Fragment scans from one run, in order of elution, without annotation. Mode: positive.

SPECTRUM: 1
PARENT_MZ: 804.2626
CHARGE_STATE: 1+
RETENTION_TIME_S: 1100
m/z	Abundance
281.130	13
355.165	14
371.110	16
429.074	38
445.124	12
503.073	76
519.154	8
725.171	6
739.420	7
741.100	100
744.851	5
745.611	19
769.359	4
786.662	4
//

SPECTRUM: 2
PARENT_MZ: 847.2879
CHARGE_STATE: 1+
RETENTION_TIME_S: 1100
m/z	Abundance
550.978	11
625.030	18
684.964	48
725.604	33
726.482	20
727.587	44
757.166	15
758.330	12
759.035	100
787.544	31
788.404	28
811.458	21
828.735	11
829.575	10
//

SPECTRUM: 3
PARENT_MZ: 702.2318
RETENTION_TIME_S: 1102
m/z	Abundance
223.063	24
281.051	34
282.052	15
283.047	16
285.009	12
299.061	15
341.016	20
342.020	13
343.015	24
355.069	86
356.069	50
357.067	100
373.096	15
431.085	24
//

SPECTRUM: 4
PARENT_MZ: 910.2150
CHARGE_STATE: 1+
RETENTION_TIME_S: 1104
m/z	Abundance
147.066	36
149.045	72
221.084	38
266.999	25
281.051	53
285.010	27
299.062	26
341.018	54
355.070	91
359.028	28
400.985	100
415.037	40
460.951	45
475.003	94
//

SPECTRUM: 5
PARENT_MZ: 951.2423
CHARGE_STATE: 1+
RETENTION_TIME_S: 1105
m/z	Abundance
668.285	14
754.511	52
755.507	16
830.604	21
865.449	57
866.415	100
870.514	35
871.564	23
890.512	16
891.432	37
892.565	51
893.433	42
932.753	17
933.536	15
//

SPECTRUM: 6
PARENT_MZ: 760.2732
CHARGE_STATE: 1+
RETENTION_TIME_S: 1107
m/z	Abundance
184.073	26
223.064	28
266.999	28
281.051	41
285.009	29
341.017	81
342.018	43
343.015	72
355.070	100
356.070	75
357.067	95
359.028	36
361.025	33
431.085	29
//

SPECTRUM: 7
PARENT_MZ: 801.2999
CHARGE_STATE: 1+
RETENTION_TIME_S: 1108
m/z	Abundance
401.063	33
456.320	37
478.460	34
500.366	42
504.462	43
548.493	24
660.528	29
682.732	45
716.516	47
741.290	52
742.561	33
743.406	36
755.631	100
783.724	68
//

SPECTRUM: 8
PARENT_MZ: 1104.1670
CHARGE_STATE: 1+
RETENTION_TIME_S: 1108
m/z	Abundance
754.567	6
755.575	8
756.396	10
951.003	6
966.037	36
987.047	6
998.052	36
1020.346	6
1040.120	8
1054.053	66
1069.246	20
1070.152	100
1086.743	7
1087.960	14
//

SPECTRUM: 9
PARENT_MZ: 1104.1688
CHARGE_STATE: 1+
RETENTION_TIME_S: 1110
m/z	Abundance
754.748	27
755.618	26
756.690	10
965.067	32
981.037	15
988.410	11
997.231	16
1039.127	12
1052.275	9
1053.105	97
1068.632	21
1069.243	100
1086.474	8
1087.214	10
//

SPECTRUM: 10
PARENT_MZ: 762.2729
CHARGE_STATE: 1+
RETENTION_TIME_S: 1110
m/z	Abundance
184.074	20
283.048	28
287.006	25
341.017	29
342.017	27
343.015	74
344.016	26
345.014	26
355.069	27
356.070	43
357.067	100
358.068	40
359.064	43
361.025	35
//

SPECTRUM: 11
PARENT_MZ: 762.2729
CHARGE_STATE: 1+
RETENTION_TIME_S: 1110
m/z	Abundance
357.045	9
373.051	10
429.076	10
430.068	12
431.034	43
432.040	25
433.002	38
447.130	11
448.105	7
449.151	10
655.123	15
669.223	8
670.211	21
671.093	100
//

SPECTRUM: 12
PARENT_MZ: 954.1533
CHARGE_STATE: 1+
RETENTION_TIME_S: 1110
m/z	Abundance
147.065	31
149.045	57
221.084	25
281.051	20
326.966	15
341.017	14
400.985	33
460.951	39
534.969	37
594.936	54
654.903	44
668.956	19
728.922	100
742.973	21
//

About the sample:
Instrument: LTQ Velos ETD
Method: lipidomics LC-MS/MS positive mode
Run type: pooled QC
Dataset: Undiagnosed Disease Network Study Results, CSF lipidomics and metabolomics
